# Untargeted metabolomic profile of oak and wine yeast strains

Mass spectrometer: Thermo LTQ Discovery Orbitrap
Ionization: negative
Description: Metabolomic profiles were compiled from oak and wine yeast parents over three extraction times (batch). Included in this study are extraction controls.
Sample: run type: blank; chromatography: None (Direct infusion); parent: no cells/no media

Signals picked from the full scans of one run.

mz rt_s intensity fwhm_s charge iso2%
164.090 10 8.6e4 17 - -
217.910 10 7.7e4 8 - -
297.244 10 6.6e4 9 - -
388.156 10 5.2e4 8 - -
356.845 10 4.9e4 4 - -
195.928 10 3.5e4 5 - -
96.961 10 2.0e7 7 - -
78.960 10 3.1e5 12 - -
656.683 10 2.9e5 3 - -
656.767 10 1.6e5 4 - -
119.036 10 1.5e5 15 - -
97.960 10 1.3e5 9 - -
253.218 10 1.0e5 10 - -
321.175 10 7.5e4 14 - -
164.162 10 6.6e4 5 - -
164.174 10 6.6e4 4 - -
164.141 10 6.1e4 4 - -
164.137 10 5.9e4 3 - -
72.964 10 4.2e4 4 - -
269.213 10 3.8e4 9 - -
72.962 10 2.9e4 4 - -
80.957 10 2.8e4 3 - -
216.910 11 5.5e6 8 - -
79.958 11 4.0e6 5 - -
656.394 11 3.7e5 7 - -
472.783 11 2.6e5 7 - -
325.185 11 1.3e5 12 - -
354.830 11 9.1e4 6 - -
488.757 11 8.6e4 6 - -
218.914 11 8.4e4 7 - -
95.015 11 7.7e4 8 - -
164.112 11 6.7e4 11 - -
72.947 11 6.6e4 5 - -
474.779 11 6.3e4 6 - -
72.956 11 6.3e4 3 - -
458.805 11 5.8e4 6 - -
72.960 11 5.2e4 4 - -
234.879 11 5.1e4 5 - -
72.946 11 5.0e4 11 - -
679.278 11 3.8e4 4 - -
194.928 11 1.8e6 7 - -
101.025 11 4.2e5 11 - -
71.014 11 2.5e5 13 - -
656.295 11 2.5e5 5 - -
326.561 11 1.8e5 3 - -
174.938 11 1.0e5 12 - -
326.574 11 6.6e4 4 - -
232.884 12 9.3e5 8 - -
656.436 12 3.7e5 5 - -
326.568 12 2.1e5 6 - -
59.014 12 1.5e5 14 - -
223.029 12 1.4e5 10 - -
164.109 12 9.8e4 4 - -
368.807 12 8.1e4 5 - -
163.989 12 6.4e4 4 - -
164.121 12 6.2e4 5 - -
241.218 12 4.3e4 16 - -
434.836 12 3.6e4 3 - -
83.015 12 3.5e4 7 - -
85.030 12 1.7e5 9 - -
164.058 12 1.2e5 7 - -
72.905 12 6.0e4 7 - -
297.048 12 5.2e4 6 - -
72.929 12 4.3e4 8 - -
72.871 12 2.8e4 3 - -
81.639 12 2.4e4 9 - -
656.209 12 4.7e5 7 - -
655.833 12 2.0e5 4 - -
164.035 12 1.2e5 5 - -
314.980 12 1.2e5 8 - -
108.997 12 9.5e4 9 - -
655.705 12 7.4e4 3 - -
72.909 12 6.7e4 5 - -
163.972 12 6.2e4 3 - -
163.958 12 5.4e4 3 - -
72.994 12 3.4e4 7 - -
113.025 13 4.2e5 14 - -
89.025 13 3.6e5 15 - -
655.982 13 3.0e5 2 - -
174.948 13 8.2e4 13 - -
206.938 13 8.1e4 8 - -
72.942 13 7.2e4 5 - -
254.959 13 7.2e4 5 - -
280.996 13 4.6e4 12 - -
699.373 13 4.3e4 3 - -
494.764 13 3.8e4 5 - -
655.935 13 2.4e5 2 - -
655.803 13 1.2e5 5 - -
655.754 13 1.1e5 4 - -
163.969 13 8.8e4 10 - -
224.948 13 8.5e4 7 - -
655.622 13 7.9e4 3 - -
72.877 13 6.9e4 4 - -
655.581 13 5.2e4 3 - -
72.868 13 4.5e4 6 - -
87.009 13 4.2e4 12 - -
72.869 13 3.6e4 6 - -
96.970 14 6.7e5 12 - -
656.177 14 4.2e5 5 3 -
194.938 14 3.5e5 6 - -
